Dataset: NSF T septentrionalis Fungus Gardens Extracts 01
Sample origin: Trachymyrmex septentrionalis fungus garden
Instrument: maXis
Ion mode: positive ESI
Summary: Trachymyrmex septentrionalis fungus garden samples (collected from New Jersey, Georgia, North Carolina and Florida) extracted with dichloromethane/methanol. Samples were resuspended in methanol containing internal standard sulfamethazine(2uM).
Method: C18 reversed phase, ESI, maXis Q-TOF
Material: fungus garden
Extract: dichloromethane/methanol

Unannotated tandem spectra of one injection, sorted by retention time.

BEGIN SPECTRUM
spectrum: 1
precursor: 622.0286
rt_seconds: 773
ProductMz;int
227.9996;0.066
311.9930;0.048
319.0461;0.027
320.9788;0.064
330.9882;0.047
331.8377;0.042
337.1491;0.067
338.1261;0.028
342.0010;0.055
355.9324;0.059
358.9704;0.062
365.1440;0.042
369.8397;0.063
373.2329;0.039
375.7961;0.086
380.8035;0.061
402.9902;0.093
416.9694;0.053
433.7646;0.045
433.8714;0.057
433.9889;0.061
436.8599;0.068
449.9315;0.053
452.4639;0.087
454.9280;0.028
477.9841;0.043
491.0427;0.045
502.0357;0.055
510.4005;0.064
518.9948;0.046
540.0057;0.118
541.0136;0.059
558.0209;0.109
622.0283;1.000
END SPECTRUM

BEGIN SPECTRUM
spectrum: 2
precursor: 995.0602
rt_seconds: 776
ProductMz;int
251.1284;0.091
484.6844;0.041
562.8679;0.070
576.8791;0.099
606.7239;0.065
651.8363;0.040
657.8529;0.079
677.9772;0.070
715.8497;0.045
729.6126;0.066
734.8343;0.038
757.7767;0.046
769.9805;0.078
795.7857;0.145
804.7603;0.042
821.9178;0.053
825.9389;0.078
844.4964;0.051
865.6982;0.047
875.8623;0.037
911.1899;0.037
922.0145;1.000
922.1060;0.065
923.0137;0.299
924.0048;0.120
926.0928;0.045
935.9934;0.066
END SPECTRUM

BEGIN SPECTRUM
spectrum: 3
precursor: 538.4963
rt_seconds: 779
ProductMz;int
273.1026;0.317
281.2095;1.000
285.0380;0.158
304.9544;0.169
305.9797;0.120
326.9294;0.127
347.0219;0.130
356.8563;0.201
359.0227;0.232
395.4745;0.250
408.0317;0.327
434.0114;0.176
448.9566;0.282
480.1042;0.253
519.2037;0.155
523.2455;0.236
536.4313;0.134
END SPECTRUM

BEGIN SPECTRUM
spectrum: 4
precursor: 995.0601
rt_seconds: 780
ProductMz;int
311.1577;0.053
340.2875;0.112
423.9160;0.075
500.7466;0.105
568.8185;0.041
608.0725;0.117
608.6711;0.080
625.7966;0.075
664.1039;0.133
668.6819;0.086
685.3685;0.097
690.3712;0.108
704.7740;0.103
713.7213;0.081
729.1000;0.095
732.7169;0.073
735.6830;0.059
771.3885;0.070
834.7446;0.059
846.5763;0.075
850.7506;0.051
861.5270;0.109
865.0919;0.078
911.3367;0.131
922.0139;1.000
923.0139;0.522
923.9920;0.120
END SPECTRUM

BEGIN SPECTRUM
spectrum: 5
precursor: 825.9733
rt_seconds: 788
ProductMz;int
348.9613;0.142
352.2730;0.062
496.9040;0.103
503.1720;0.078
543.7542;0.078
549.8206;0.110
613.1664;0.089
613.7472;0.068
615.5514;0.061
620.3170;0.087
624.8100;0.071
630.8826;0.076
641.4779;0.103
669.9390;0.052
672.6780;0.087
676.7098;0.073
693.9542;0.061
728.2824;0.080
730.9822;0.116
733.7231;0.099
747.0208;0.057
822.0088;0.064
823.1429;0.083
825.9678;1.000
END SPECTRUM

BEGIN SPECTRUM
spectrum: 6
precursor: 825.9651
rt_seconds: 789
ProductMz;int
345.1709;0.264
428.7384;0.085
446.8819;0.142
451.8200;0.104
469.0702;0.159
474.8773;0.175
537.0693;0.081
537.1172;0.118
545.9411;0.142
553.8284;0.053
574.7250;0.150
590.7161;0.112
601.8451;0.063
602.9283;0.067
629.8249;0.142
645.6699;0.098
646.3417;0.154
646.8538;0.110
654.6807;0.163
657.1124;0.065
676.9103;0.091
710.8159;0.075
718.0080;0.215
747.0003;0.073
769.8504;0.094
825.9744;1.000
END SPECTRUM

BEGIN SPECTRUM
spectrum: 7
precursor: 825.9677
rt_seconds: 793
ProductMz;int
283.2123;0.129
409.8883;0.089
438.8420;0.177
486.9070;0.133
494.7706;0.079
518.7437;0.125
522.8635;0.073
525.3444;0.127
526.0262;0.208
529.5150;0.105
530.9562;0.121
549.0291;0.075
550.8037;0.155
558.7578;0.063
619.9211;0.117
623.7661;0.085
655.1068;0.163
669.9872;0.121
670.9597;0.210
676.8889;0.071
678.8385;0.149
694.9679;0.165
722.3835;0.091
726.8171;0.105
726.9625;0.081
747.0250;0.097
770.7926;0.075
822.0237;0.177
824.0390;0.107
825.9718;1.000
END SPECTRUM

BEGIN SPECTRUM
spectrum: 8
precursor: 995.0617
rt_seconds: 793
ProductMz;int
259.0746;0.086
398.2548;0.093
468.3578;0.118
476.7696;0.083
503.1964;0.102
518.7781;0.069
544.8000;0.141
586.9572;0.102
664.7894;0.107
703.9515;0.107
718.6430;0.074
737.1663;0.118
743.9968;0.120
796.9008;0.110
872.5872;0.173
901.9811;0.091
918.1562;0.061
922.0110;1.000
923.0146;0.246
954.7649;0.042
956.0023;0.093
991.9801;0.074
END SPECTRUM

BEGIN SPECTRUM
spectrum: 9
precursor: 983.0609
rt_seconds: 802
ProductMz;int
289.9253;0.062
318.9069;0.050
400.8890;0.080
545.0740;0.074
546.0142;0.069
572.7748;0.051
590.7181;0.065
624.7446;0.046
643.7294;0.038
648.7932;0.098
675.0989;0.046
679.1143;0.104
690.2556;0.093
700.7635;0.050
705.0583;0.063
723.3257;0.106
736.6196;0.075
763.0677;0.035
808.8301;0.043
815.6135;0.025
921.7760;0.045
922.0162;1.000
922.3890;0.064
923.0225;0.412
924.0182;0.121
924.3920;0.036
925.0327;0.047
925.8214;0.046
943.9530;0.076
END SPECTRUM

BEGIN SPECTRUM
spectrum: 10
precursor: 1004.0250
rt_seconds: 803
ProductMz;int
107.9246;0.357
260.0847;0.041
424.8573;0.089
466.4722;0.066
507.4918;0.068
511.1751;0.065
520.7903;0.056
523.8057;0.038
561.9623;0.099
605.0014;0.090
614.8585;0.061
643.2560;0.085
647.7053;0.066
673.9220;0.042
678.3069;0.074
680.7769;0.047
727.5560;0.039
729.8464;0.055
738.8065;0.035
753.7115;0.041
763.6954;0.050
775.1201;0.047
782.5511;0.080
786.9365;0.049
806.7051;0.048
824.7310;0.094
869.6414;0.039
881.5005;0.034
889.7134;0.058
922.0222;0.068
943.9081;0.054
943.9965;1.000
944.7391;0.048
944.9984;0.120
945.1197;0.035
946.1882;0.035
END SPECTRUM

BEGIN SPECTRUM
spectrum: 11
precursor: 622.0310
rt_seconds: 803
ProductMz;int
185.0480;0.079
213.0984;0.138
247.0841;0.069
291.8506;0.053
310.9312;0.056
336.1698;0.079
349.4297;0.073
351.9437;0.112
379.0297;0.073
393.9635;0.070
397.9660;0.074
415.9579;0.038
434.9047;0.056
436.8841;0.060
470.7398;0.076
494.1085;0.047
501.8712;0.064
525.8575;0.098
540.0131;0.242
542.0428;0.056
543.8885;0.060
556.8342;0.056
622.0293;1.000
END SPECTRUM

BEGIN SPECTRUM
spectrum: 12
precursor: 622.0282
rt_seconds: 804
ProductMz;int
199.0083;0.056
267.0722;0.044
274.9384;0.046
308.9742;0.048
338.2017;0.039
340.9457;0.038
350.9535;0.040
360.1373;0.062
365.8773;0.054
372.8436;0.022
378.9221;0.038
388.7806;0.033
396.9749;0.043
412.8448;0.037
415.9665;0.037
431.8884;0.081
437.0160;0.044
452.9415;0.065
469.8477;0.042
470.2290;0.087
475.9984;0.036
477.9928;0.046
515.1719;0.044
521.0040;0.023
528.8136;0.064
539.9982;0.114
558.0333;0.102
559.9769;0.036
622.0306;1.000
END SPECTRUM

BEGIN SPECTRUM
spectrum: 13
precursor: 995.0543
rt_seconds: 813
ProductMz;int
281.2050;0.126
397.9973;0.082
440.9421;0.114
441.4393;0.046
441.9073;0.111
459.0379;0.123
482.1287;0.167
565.9739;0.046
585.9594;0.082
611.0347;0.109
673.6682;0.077
686.8743;0.096
688.5369;0.088
697.6790;0.160
732.8513;0.079
744.7713;0.214
745.8585;0.086
772.5721;0.058
774.6932;0.091
816.7693;0.105
840.7701;0.063
882.7574;0.105
922.0121;1.000
922.8785;0.104
922.9885;0.218
924.0176;0.104
END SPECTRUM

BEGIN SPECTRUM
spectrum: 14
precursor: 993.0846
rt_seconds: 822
ProductMz;int
450.9359;0.058
538.7755;0.049
555.0229;0.119
637.9422;0.103
693.2085;0.092
708.4039;0.087
739.6547;0.154
748.7906;0.054
760.8145;0.045
774.8677;0.115
810.7001;0.105
818.6979;0.096
822.6517;0.051
843.7699;0.086
895.5792;0.183
922.0179;1.000
923.0310;0.243
END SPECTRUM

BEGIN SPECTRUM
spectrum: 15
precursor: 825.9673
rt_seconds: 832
ProductMz;int
322.7686;0.070
410.9147;0.065
450.7758;0.071
480.8109;0.042
512.0011;0.085
576.9971;0.083
582.1874;0.066
632.0497;0.083
661.8209;0.041
681.6780;0.112
683.3846;0.066
694.7852;0.059
695.9589;0.061
713.8240;0.071
742.6630;0.070
810.4860;0.064
825.9653;1.000
END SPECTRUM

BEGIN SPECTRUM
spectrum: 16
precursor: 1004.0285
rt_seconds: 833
ProductMz;int
353.1633;0.055
555.2000;0.055
559.9398;0.042
564.1083;0.119
566.9114;0.055
612.8633;0.076
623.8239;0.088
628.6470;0.040
648.8638;0.043
650.2903;0.066
650.8068;0.081
678.8018;0.098
714.6954;0.083
730.7790;0.033
740.8635;0.049
751.9254;0.034
770.0037;0.055
784.7234;0.039
790.7362;0.076
790.7788;0.083
797.2385;0.075
801.8678;0.043
808.7845;0.053
815.5967;0.058
825.7163;0.066
825.8596;0.055
839.6499;0.046
840.7306;0.049
845.7881;0.058
871.9325;0.054
875.0751;0.055
922.0187;0.123
943.9967;1.000
944.9991;0.053
946.0048;0.137
978.9387;0.111
END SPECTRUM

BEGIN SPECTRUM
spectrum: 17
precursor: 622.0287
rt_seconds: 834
ProductMz;int
210.0063;0.116
246.9164;0.065
256.2841;0.133
282.9518;0.109
287.9525;0.072
306.8906;0.059
336.8540;0.094
337.2192;0.106
351.6724;0.033
377.7964;0.065
395.9801;0.090
404.1017;0.060
404.9442;0.063
413.9756;0.073
424.9317;0.062
437.1648;0.078
437.8858;0.137
447.0557;0.059
477.9825;0.171
479.0341;0.098
480.4799;0.071
490.8130;0.093
509.1848;0.052
530.0431;0.100
540.0062;0.618
619.8852;0.081
622.0311;1.000
END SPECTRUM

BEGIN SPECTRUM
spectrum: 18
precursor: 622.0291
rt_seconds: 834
ProductMz;int
196.9713;0.081
239.9984;0.109
268.0193;0.070
292.7688;0.074
292.9210;0.049
302.9717;0.054
323.0368;0.058
328.8817;0.049
329.9592;0.102
358.7746;0.092
360.0716;0.067
364.9897;0.076
372.9317;0.057
381.9701;0.074
393.9688;0.120
397.9446;0.044
399.9556;0.092
413.9769;0.053
416.8786;0.056
421.1540;0.056
434.0361;0.087
442.4922;0.059
447.9575;0.048
455.9816;0.072
469.7379;0.047
475.9942;0.066
489.9303;0.059
494.7157;0.061
503.1625;0.052
519.9901;0.073
540.0206;0.250
563.8301;0.059
564.0009;0.054
571.0011;0.049
610.8388;0.052
622.0281;1.000
END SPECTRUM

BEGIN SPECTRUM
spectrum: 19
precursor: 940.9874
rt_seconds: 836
ProductMz;int
245.1477;0.510
424.9906;0.497
495.1891;0.329
497.0564;0.266
576.9202;0.413
578.1963;0.441
587.5718;1.000
592.7892;0.518
611.0366;0.343
664.9963;0.315
727.3475;0.482
730.6705;0.552
759.8043;0.587
826.7690;0.322
901.9982;0.406
906.4621;0.182
921.9738;0.357
END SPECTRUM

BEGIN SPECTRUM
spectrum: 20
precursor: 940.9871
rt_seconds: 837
ProductMz;int
181.0849;1.000
433.4877;0.823
484.8483;0.562
488.9990;0.631
489.9835;0.646
522.6080;0.546
585.0150;0.500
606.8350;0.231
635.7596;0.508
652.7033;0.323
652.9818;0.492
664.6591;0.223
670.8758;0.662
681.2222;0.392
698.9599;0.461
731.9542;0.685
745.1066;0.477
756.1624;0.554
768.5369;0.569
769.8608;0.562
769.9888;0.346
795.9527;0.408
800.6955;0.523
892.2712;0.208
892.5517;0.277
END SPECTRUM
